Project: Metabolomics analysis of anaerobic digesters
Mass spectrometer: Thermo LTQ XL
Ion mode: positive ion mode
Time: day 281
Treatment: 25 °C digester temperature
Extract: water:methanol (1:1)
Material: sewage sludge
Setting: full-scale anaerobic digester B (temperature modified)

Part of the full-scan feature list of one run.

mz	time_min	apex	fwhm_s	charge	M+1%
398.002	8.32	9.4e3	22	-	-
60.044	8.34	3.5e5	7	1	2
384.082	8.34	1.1e4	12	-	-
485.835	8.34	1.1e4	7	-	-
478.817	8.35	3.1e4	7	-	-
126.127	8.35	1.6e4	12	-	-
146.093	8.35	1.4e4	20	-	-
441.737	8.35	1.2e4	15	-	-
79.989	8.37	4.7e5	5	-	-
166.106	8.37	7.7e4	58	-	-
376.321	8.37	4.5e4	8	1	28
468.352	8.37	2.7e4	12	2	72
142.086	8.37	1.7e4	43	-	-
263.139	8.38	1.9e4	13	-	-
401.275	8.40	2.3e4	17	-	-
104.992	8.40	2.0e4	19	-	-
155.154	8.40	1.2e4	32	-	-
515.835	8.40	1.1e4	13	2	95
510.242	8.40	9.5e3	9	-	-
499.778	8.41	2.6e4	13	2	56
164.118	8.41	1.5e4	13	-	-
444.281	8.41	1.0e4	8	-	-
334.160	8.41	9.3e3	9	-	-
60.044	8.43	3.3e5	5	-	-
64.015	8.43	3.0e5	11	-	-
74.096	8.43	7.6e4	56	-	-
153.090	8.43	3.5e4	8	-	-
500.830	8.43	3.3e4	12	2	40
453.285	8.43	2.0e4	21	-	-
104.070	8.43	9.7e3	4	-	-
505.372	8.43	9.6e3	9	-	-
165.113	8.44	2.3e5	53	-	-
490.366	8.44	3.2e4	7	2	55
249.126	8.44	2.6e4	6	-	-
142.122	8.44	2.0e4	8	-	-
431.286	8.44	1.8e4	17	-	-
352.186	8.44	1.3e4	14	-	-
212.087	8.44	1.3e4	17	-	-
104.070	8.44	1.0e4	11	-	-
489.313	8.46	4.3e4	11	2	34
370.998	8.46	1.6e4	14	-	-
325.073	8.46	1.3e4	4	-	-
463.750	8.46	1.0e4	5	-	-
164.171	8.46	1.0e4	31	-	-
364.091	8.46	9.9e3	28	-	-
83.060	8.46	9.0e3	27	-	-
685.486	8.47	1.4e4	10	-	-
427.291	8.47	1.4e4	4	-	-
146.094	8.47	1.2e4	22	-	-
150.077	8.47	9.6e3	5	-	-
453.787	8.47	9.6e3	9	-	-
522.843	8.49	2.9e4	9	-	-
359.228	8.49	2.3e4	13	-	-
512.378	8.49	2.0e4	10	2	74
267.134	8.49	1.5e4	19	-	-
276.134	8.50	9.9e3	4	-	-
200.139	8.52	3.9e4	49	-	-
109.076	8.52	1.3e4	14	-	-
107.055	8.52	1.3e4	8	-	-
98.975	8.52	1.2e4	12	-	-
325.071	8.52	1.2e4	13	-	-
463.302	8.52	1.1e4	23	-	-
205.097	8.53	9.1e4	9	1	17
333.042	8.53	7.7e4	39	-	-
545.358	8.53	1.7e4	12	-	-
326.066	8.53	1.3e4	41	-	-
330.263	8.53	1.2e4	7	-	-
293.128	8.53	8.9e3	13	-	-
511.326	8.55	3.3e4	15	2	57
523.345	8.55	1.5e4	11	-	-
360.260	8.55	9.4e3	7	-	-
302.207	8.56	1.0e5	12	1	13
153.090	8.56	5.3e4	27	-	-
188.070	8.56	2.1e4	9	-	-
532.255	8.56	2.0e4	8	-	-
350.174	8.56	1.2e4	19	-	-
314.280	8.56	1.1e4	7	-	-
138.938	8.56	9.7e3	18	-	-
521.791	8.58	2.2e4	17	2	59
340.163	8.59	1.1e4	13	-	-
350.068	8.61	4.1e4	62	-	-
336.191	8.61	2.8e4	12	-	-
229.154	8.61	2.7e4	28	-	-
286.107	8.61	1.6e4	17	-	-
104.992	8.61	1.6e4	13	-	-
544.856	8.61	1.6e4	15	-	-
158.153	8.61	1.0e4	9	-	-
308.160	8.61	9.6e3	5	-	-
124.087	8.61	9.4e3	35	-	-
64.015	8.62	1.8e5	7	-	-
167.089	8.62	4.9e4	14	-	-
475.297	8.62	1.7e4	12	-	-
485.763	8.62	1.2e4	10	-	-
117.113	8.64	1.3e5	18	-	-
566.869	8.64	1.8e4	14	-	-
364.091	8.64	1.2e4	18	-	-
120.080	8.65	3.3e4	10	-	-
223.107	8.65	2.6e4	11	-	-
417.270	8.65	1.9e4	13	-	-
544.306	8.65	1.3e4	13	-	-
130.097	8.67	1.6e4	7	-	-
333.221	8.67	1.3e4	31	-	-
260.044	8.67	9.3e3	9	-	-
98.975	8.67	9.3e3	6	-	-
81.987	8.68	2.6e4	39	-	-
533.339	8.68	2.5e4	14	2	54
556.404	8.68	1.6e4	12	2	52
567.371	8.68	1.4e4	10	-	-
407.229	8.68	1.1e4	38	-	-
543.804	8.70	2.5e4	13	-	-
497.311	8.70	1.5e4	22	-	-
534.391	8.70	1.2e4	21	-	-
588.882	8.70	1.1e4	15	-	-
370.174	8.70	1.0e4	13	-	-
316.223	8.71	9.0e4	14	1	16
332.218	8.71	6.3e4	31	-	-
320.258	8.71	3.6e4	8	1	21
126.021	8.71	2.2e4	22	-	-
213.159	8.71	1.3e4	21	-	-
153.032	8.71	1.3e4	24	-	-
576.281	8.71	1.2e4	11	-	-
413.275	8.71	1.2e4	7	-	-
488.306	8.71	1.1e4	22	-	-
566.319	8.71	1.1e4	13	-	-
185.128	8.71	9.2e3	8	-	-
287.117	8.73	1.1e5	47	-	-
235.074	8.73	5.2e4	43	-	-
384.082	8.73	1.0e4	19	-	-
326.065	8.74	1.3e4	7	-	-
286.123	8.74	1.1e4	14	-	-
217.154	8.76	1.8e5	10	1	10
348.289	8.76	1.0e5	10	1	20
253.085	8.76	1.6e4	61	-	-
387.260	8.77	1.7e4	21	-	-
130.108	8.79	3.7e4	7	-	-
507.775	8.79	1.3e4	13	-	-
565.817	8.79	1.3e4	21	-	-
554.268	8.79	9.3e3	14	-	-
60.044	8.80	3.3e5	9	1	2
64.015	8.80	3.1e5	10	-	-
140.001	8.80	1.9e5	37	-	-
120.966	8.80	5.6e4	17	-	-
318.202	8.80	5.1e4	13	-	-
555.352	8.80	2.1e4	18	-	-
104.992	8.80	2.0e4	15	-	-
155.087	8.80	1.8e4	7	-	-
529.789	8.80	1.4e4	13	-	-
334.179	8.80	9.3e3	16	-	-
132.101	8.82	9.5e4	5	-	-
499.384	8.82	1.3e4	7	-	-
283.129	8.82	9.6e3	9	-	-
289.113	8.82	9.0e3	8	-	-
60.055	8.83	3.4e4	13	-	-
519.324	8.83	1.7e4	11	-	-
373.244	8.85	4.4e4	18	-	-
577.365	8.85	2.0e4	11	2	80
342.238	8.86	1.8e4	18	-	-
345.213	8.88	2.2e4	14	-	-
551.803	8.88	1.2e4	4	-	-
60.044	8.89	3.7e5	5	-	-
294.144	8.89	2.0e4	10	-	-
204.141	8.89	1.4e4	33	-	-
114.091	8.89	1.3e4	6	-	-
251.106	8.89	1.1e4	21	-	-
64.015	8.91	3.3e5	6	-	-
165.109	8.91	6.4e4	10	-	-
587.830	8.91	1.7e4	13	2	80
541.337	8.91	1.5e4	18	-	-
599.880	8.91	1.2e4	18	-	-
129.102	8.91	9.6e3	35	-	-
86.096	8.92	2.5e5	27	-	-
253.118	8.92	1.8e4	11	-	-
330.042	8.92	1.4e4	13	-	-
273.030	8.92	1.0e4	18	-	-
181.028	8.94	1.7e5	90	-	-
237.123	8.94	3.8e4	10	-	-
325.072	8.94	2.4e4	10	-	-
288.117	8.94	1.7e4	16	-	-
187.036	8.94	1.7e4	14	-	-
507.328	8.94	1.6e4	38	-	-
364.285	8.94	1.5e4	12	-	-
140.001	8.95	2.3e5	64	-	-
288.191	8.95	3.2e4	46	-	-
359.229	8.95	3.1e4	46	-	-
280.129	8.95	2.2e4	11	-	-
98.975	8.95	1.6e4	9	-	-
598.295	8.95	1.5e4	12	-	-
413.275	8.95	1.2e4	21	-	-
399.260	8.95	1.1e4	20	-	-
98.342	8.95	9.6e3	21	-	-
241.049	8.95	9.6e3	10	-	-
256.964	8.95	9.6e3	28	-	-
455.347	8.97	1.8e4	29	-	-
208.013	8.97	1.2e4	11	-	-
64.015	8.98	4.0e5	4	-	-
182.031	8.98	1.1e4	8	-	-
429.270	8.98	9.9e3	28	-	-
164.115	8.98	8.9e3	6	-	-
139.050	9.00	3.4e4	14	-	-
164.107	9.00	2.3e4	15	-	-
